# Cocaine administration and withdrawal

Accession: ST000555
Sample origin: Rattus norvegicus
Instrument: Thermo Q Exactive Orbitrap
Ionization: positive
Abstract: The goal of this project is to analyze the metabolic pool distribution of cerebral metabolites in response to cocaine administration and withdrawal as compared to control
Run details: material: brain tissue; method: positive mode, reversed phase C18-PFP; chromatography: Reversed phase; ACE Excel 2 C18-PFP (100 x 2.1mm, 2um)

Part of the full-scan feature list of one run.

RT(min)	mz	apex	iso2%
5.46	283.3	3.6e4	-
5.46	410.3	3.6e4	-
5.46	368.7	3.4e4	-
5.46	548.4	3.4e4	-
5.46	454.3	3.4e4	-
5.46	322.2	2.8e4	-
5.46	473.3	2.7e4	-
5.46	557.6	2.6e4	-
5.46	326.4	2.5e4	-
5.46	546.4	9.8e4	-
5.46	463.4	8.2e4	-
5.46	458.3	7.1e4	-
5.46	419.5	6.9e4	-
5.46	414.2	5.7e4	-
5.46	552.5	3.7e4	-
5.46	376.2	3.3e4	-
5.46	278.2	2.8e4	-
5.47	399.4	8.1e4	-
5.47	500.4	3.8e4	-
5.47	415.2	3.6e4	-
5.47	515.6	2.7e4	-
5.47	611.4	2.4e4	-
5.47	689.2	2.3e4	-
5.47	513.7	2.2e4	-
5.48	478.3	6.6e4	-
5.48	479.3	4.4e4	-
5.48	95.6	3.7e4	-
5.48	550.7	3.1e4	-
5.48	621.1	3.0e4	-
5.48	644.4	2.7e4	-
5.48	359.5	2.6e4	-
5.48	569.3	8.2e4	-
5.48	595.2	5.1e4	-
5.48	469.5	3.8e4	-
5.48	604.5	3.0e4	-
5.48	620.4	2.5e4	-
5.48	578.2	2.2e4	-
5.49	282.2	1.0e5	-
5.49	605.9	9.6e4	-
5.49	566.1	5.6e4	-
